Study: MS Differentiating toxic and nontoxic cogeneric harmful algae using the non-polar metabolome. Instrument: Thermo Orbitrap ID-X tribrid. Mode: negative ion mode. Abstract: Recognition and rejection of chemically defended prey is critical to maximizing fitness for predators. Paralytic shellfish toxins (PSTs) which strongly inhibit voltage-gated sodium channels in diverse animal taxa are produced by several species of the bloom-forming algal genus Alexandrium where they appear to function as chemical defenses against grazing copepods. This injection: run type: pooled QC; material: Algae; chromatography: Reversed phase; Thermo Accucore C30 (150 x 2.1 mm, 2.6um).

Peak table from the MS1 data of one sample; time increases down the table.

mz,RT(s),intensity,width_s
1544.161,232,1.9e5,4
1607.172,233,6.1e5,7
913.586,233,4.9e5,11
1546.101,233,1.7e5,5
730.503,233,1.3e5,4
173.435,233,1.6e5,7
695.445,233,1.3e5,5
688.516,234,6.2e5,3
591.416,234,1.6e5,3
727.516,234,1.6e5,4
972.627,234,6.4e5,4
1365.950,234,3.8e5,2
1543.085,234,2.5e5,4
746.543,234,1.2e5,4
802.561,234,1.2e5,8
585.328,235,5.7e5,4
671.510,235,5.0e5,6
748.484,235,4.7e5,3
481.427,235,3.2e5,4
586.484,235,3.1e5,4
635.562,235,2.8e5,4
811.475,235,2.6e5,4
745.511,235,2.3e5,2
819.451,235,1.9e5,3
649.468,235,1.9e5,3
700.477,235,1.7e5,2
605.551,235,1.7e5,11
935.554,235,1.4e5,12
770.579,235,1.3e5,4
550.449,235,6.6e5,4
1043.561,235,5.6e5,3
772.558,235,4.8e5,4
669.450,235,3.5e5,11
623.562,235,3.4e5,9
631.334,235,2.0e5,4
861.517,235,1.9e5,3
875.562,235,1.4e5,5
1013.514,236,6.0e5,6
697.501,236,5.6e5,6
762.529,236,5.4e5,6
622.460,236,1.9e5,4
736.493,236,1.5e5,6
1560.026,237,3.0e5,3
1615.129,237,2.9e5,3
862.626,237,2.3e5,4
871.558,237,1.8e5,5
674.476,237,1.7e5,6
469.402,237,1.5e5,4
1433.001,237,2.9e5,3
851.508,237,2.8e5,4
1123.664,237,2.0e5,5
670.453,237,1.9e5,8
915.457,237,1.8e5,4
929.525,237,1.4e5,4
825.531,237,1.4e5,8
638.500,237,1.3e5,5
1780.146,238,1.5e5,3
1077.599,238,1.5e5,4
1460.022,238,1.3e5,3
996.658,238,4.4e5,5
977.601,238,2.9e5,6
745.541,238,2.1e5,4
597.452,238,2.0e5,6
1040.901,239,3.1e5,4
1567.092,239,2.4e5,3
850.561,239,2.0e5,4
1239.971,239,4.1e5,3
876.576,239,2.2e5,5
772.513,239,2.2e5,6
231.932,239,2.0e5,6
836.573,239,1.7e5,6
864.546,239,1.6e5,4
679.588,239,1.5e5,10
501.396,240,8.3e5,4
909.579,240,6.7e5,4
883.848,240,3.3e5,3
712.492,240,3.0e5,4
1066.917,240,2.7e5,4
383.353,240,2.5e5,3
790.561,240,2.5e5,3
651.484,240,2.2e5,3
621.546,240,2.2e5,6
486.428,240,1.9e5,4
750.552,240,1.8e5,3
786.529,240,1.8e5,4
565.520,240,1.7e5,10
173.435,240,1.7e5,10
807.793,240,1.5e5,2
697.526,240,1.5e5,7
1001.565,240,1.4e5,6
607.530,240,1.3e5,11
724.483,240,1.3e5,6
351.008,240,1.3e5,6
725.481,240,4.4e5,4
715.500,240,3.5e5,4
1054.917,240,2.7e5,3
985.519,240,1.9e5,6
784.574,240,1.9e5,3
693.604,240,1.8e5,20
705.531,240,1.6e5,4
607.567,241,5.8e5,4
949.570,241,4.5e5,4
835.569,241,3.4e5,6
1173.714,241,3.4e5,4
911.482,241,3.1e5,3
648.453,241,3.1e5,4
655.515,241,2.8e5,4
912.582,241,2.2e5,6
159.975,241,1.7e5,5
664.596,241,1.3e5,4
971.554,242,4.0e5,4
699.465,242,3.5e5,4
850.536,242,2.6e5,4
537.426,242,2.2e5,4
323.013,242,2.0e5,3
651.592,242,1.3e5,2
451.039,242,1.2e5,5
1080.933,242,5.0e5,3
889.578,242,3.0e5,4
969.524,242,1.7e5,7
1003.583,242,1.3e5,3
705.542,242,1.3e5,4
816.576,243,4.1e5,4
1043.552,243,1.4e5,8
1451.016,244,1.5e5,5
798.573,244,5.9e5,4
876.551,244,3.2e5,4
1616.113,244,2.7e5,3
1684.113,244,1.6e5,3
1593.111,245,3.2e5,4
744.514,245,1.6e5,7
893.440,245,1.4e5,4
1610.019,245,1.7e5,4
882.559,245,1.5e5,3
561.419,245,1.2e5,5
619.567,246,6.8e5,6
1041.545,246,4.4e5,9
1015.529,246,3.7e5,4
847.604,246,1.9e5,4
1155.929,246,1.7e5,4
587.485,246,1.6e5,3
551.542,246,1.6e5,12
653.511,247,4.4e5,4
637.577,247,3.9e5,19
663.593,247,3.1e5,7
675.484,247,2.8e5,5
734.505,247,2.2e5,2
521.459,247,2.2e5,9
925.620,247,1.6e5,3
495.454,247,5.9e5,4
714.531,247,5.4e5,4
971.503,247,4.4e5,4
902.567,247,3.7e5,6
873.537,247,3.3e5,4
745.526,247,3.1e5,6
608.570,247,3.0e5,19
649.577,247,2.6e5,7
651.593,247,2.6e5,6
991.580,247,2.3e5,6
1532.090,247,1.7e5,3
465.432,247,1.7e5,12
735.614,247,1.3e5,4
195.811,248,7.3e5,5
586.484,248,5.0e5,4
1417.981,248,4.6e5,3
759.518,248,3.8e5,8
767.532,248,2.4e5,5
929.490,248,1.8e5,7
405.071,248,1.5e5,19
551.469,248,1.3e5,4
1251.958,248,1.3e5,3
661.469,248,1.2e5,3
774.500,248,7.7e5,4
1034.525,248,5.8e5,4
199.805,248,4.7e5,6
721.461,248,3.8e5,4
623.598,248,1.9e5,4
516.428,248,1.8e5,4
170.833,248,1.6e5,6
1571.055,249,4.2e5,3
751.496,249,1.9e5,4
168.836,249,1.4e5,4
622.460,249,2.3e5,5
887.517,249,2.3e5,4
909.527,249,1.7e5,4
890.525,250,5.9e5,4
825.546,250,4.9e5,4
812.509,250,3.5e5,3
889.549,250,3.2e5,5
845.467,250,2.6e5,7
702.531,250,2.6e5,4
776.532,250,2.3e5,4
1597.070,250,1.7e5,3
746.467,250,1.5e5,5
1125.714,250,1.3e5,4
645.450,250,1.2e5,11
858.610,250,4.1e5,4
845.545,250,4.0e5,4
762.508,250,2.2e5,5
936.515,250,2.1e5,4
700.477,250,1.4e5,5
825.494,251,4.1e5,4
701.488,251,3.9e5,4
861.560,251,2.1e5,6
779.504,252,5.6e5,3
847.558,252,4.9e5,6
870.611,252,4.0e5,4
838.569,253,5.1e5,4
961.611,253,2.9e5,4
662.476,253,1.9e5,4
800.545,253,1.9e5,3
764.568,253,1.2e5,4
583.414,253,1.2e5,3
299.099,253,4.9e5,20
878.562,253,3.9e5,4
870.592,253,2.1e5,4
758.519,253,1.9e5,3
813.490,253,1.6e5,3
469.030,253,1.6e5,11
849.585,253,1.5e5,4
804.509,253,1.2e5,4
724.573,254,3.8e5,4
734.467,254,3.8e5,4
727.516,254,3.1e5,6
308.998,254,1.4e5,22
673.449,254,1.3e5,5
574.484,254,7.8e5,4
610.460,254,4.6e5,4
495.443,254,4.1e5,8
700.484,254,2.2e5,4
735.651,254,1.8e5,11
908.611,254,1.7e5,5
622.586,254,1.6e5,7
779.604,254,1.5e5,4
758.579,254,1.5e5,8
772.522,254,1.3e5,3
527.412,255,4.9e5,6
1015.529,255,3.2e5,4
945.577,255,3.1e5,4
495.454,255,2.2e5,4
593.515,255,1.7e5,5
711.484,255,1.3e5,6
963.586,255,1.2e5,5
1029.596,255,5.6e5,6
917.544,255,2.9e5,4
933.517,255,1.3e5,4
1321.942,255,1.2e5,3
787.514,256,8.1e5,4
697.460,256,5.6e5,4
623.536,256,4.8e5,4
535.474,256,4.2e5,6
621.582,256,4.2e5,11
674.468,256,3.1e5,6
760.513,256,2.9e5,5
465.432,256,1.9e5,6
846.610,256,1.8e5,4
1397.975,256,1.7e5,4
969.524,256,1.6e5,6
631.458,256,1.6e5,4
496.446,256,1.4e5,13
493.463,256,1.3e5,11
1369.981,256,6.5e5,4
1057.576,256,4.8e5,4
821.467,256,4.5e5,6
383.353,256,3.6e5,9
911.520,256,3.2e5,4
949.620,256,3.2e5,4
999.534,256,2.8e5,9
633.582,256,2.2e5,7
819.484,256,2.1e5,7
789.510,256,1.8e5,4
828.621,256,1.3e5,6
791.677,256,1.2e5,31
714.493,257,3.6e5,4
565.556,257,2.2e5,6
967.508,257,1.4e5,4
922.552,257,1.3e5,3
844.535,257,1.2e5,3
1041.545,258,8.3e5,8
806.543,258,6.2e5,4
1287.733,258,6.1e5,5
600.499,258,3.4e5,7
1065.635,258,1.7e5,4
529.427,258,4.4e5,8
656.493,258,2.7e5,4
1333.000,258,2.5e5,3
173.436,258,1.9e5,6
637.480,258,1.6e5,8
665.609,258,1.3e5,11
927.636,258,1.3e5,4
634.586,258,1.2e5,9
1423.054,259,3.0e5,3
760.482,259,2.0e5,5
1272.017,259,4.7e5,3
199.805,259,2.7e5,3
866.564,259,1.4e5,3
875.530,259,1.3e5,4
1480.075,259,1.3e5,2
928.640,259,1.2e5,5
714.508,260,5.2e5,5
1342.025,260,4.0e5,3
195.811,260,3.6e5,4
823.558,260,3.3e5,6
636.476,260,2.6e5,6
830.592,260,2.4e5,5
197.808,260,4.8e5,3
467.448,260,2.7e5,11
1566.966,260,1.2e5,7
170.833,261,4.4e5,5
806.484,261,2.3e5,4
890.567,261,2.0e5,5
521.470,261,1.8e5,7
530.431,261,1.6e5,7
633.485,261,1.4e5,4
1383.016,261,7.7e5,3
679.490,261,6.2e5,3
677.609,261,6.1e5,23
632.456,261,4.2e5,3
549.490,261,2.8e5,11
481.463,261,2.6e5,6
611.453,261,2.6e5,6
172.830,261,2.1e5,6
721.635,261,1.9e5,5
1043.550,261,1.7e5,6
872.626,261,1.5e5,4
691.661,261,1.5e5,11
877.512,261,1.2e5,10
675.568,262,6.0e5,5
835.538,262,2.3e5,4
168.836,262,2.2e5,6
702.531,262,1.8e5,3
725.532,262,1.6e5,4
743.532,263,6.4e5,5
781.547,263,3.2e5,4
509.459,263,3.0e5,9
1498.006,263,2.8e5,4
774.495,263,2.3e5,4
869.500,263,2.3e5,3
1524.006,263,1.6e5,3
703.515,263,1.6e5,3
1241.934,263,1.5e5,4
699.523,263,1.5e5,7
703.624,263,1.5e5,7
1497.011,263,1.4e5,4
651.532,263,1.3e5,4
1011.498,263,1.3e5,4
823.573,263,1.3e5,3
971.554,263,5.2e5,4
749.473,263,4.3e5,4
705.531,263,3.9e5,4
578.479,263,3.0e5,6
255.233,263,1.9e5,4
852.584,263,1.9e5,3
483.454,263,1.6e5,5
647.598,263,1.5e5,9
740.547,264,7.0e5,4
981.487,264,3.1e5,4
1347.958,264,1.8e5,6
719.452,264,1.8e5,4
439.380,264,1.4e5,4
479.448,264,2.8e5,10
1355.000,264,2.5e5,4
764.512,264,1.6e5,4
1260.017,264,1.6e5,6
721.503,265,4.3e5,5
1027.566,265,3.9e5,4
607.458,265,1.5e5,4
1288.038,265,1.5e5,6
728.547,265,1.5e5,4
658.472,265,3.2e5,4
173.435,265,2.4e5,10
659.505,265,2.1e5,4
367.264,265,2.1e5,4
713.492,265,1.6e5,7
1348.961,265,1.6e5,3
734.499,265,1.4e5,6
772.522,266,3.5e5,4
1099.664,266,3.1e5,4
915.545,266,3.1e5,6
987.524,266,3.0e5,4
746.488,266,3.0e5,6
1043.561,266,2.4e5,7
642.490,266,2.2e5,4
997.519,266,2.2e5,5
1118.934,266,2.2e5,7
770.480,266,1.6e5,3
1466.973,266,1.3e5,20
1140.037,266,1.3e5,3
1265.983,266,1.2e5,8
640.515,266,7.0e5,4
1185.994,266,4.9e5,3
552.465,266,2.4e5,4
755.531,266,1.8e5,6
800.553,266,1.6e5,6
594.554,267,2.9e5,10
815.506,267,2.1e5,6
1438.069,267,1.6e5,4
910.590,267,1.5e5,5
801.557,267,1.5e5,5
1286.032,268,3.5e5,6
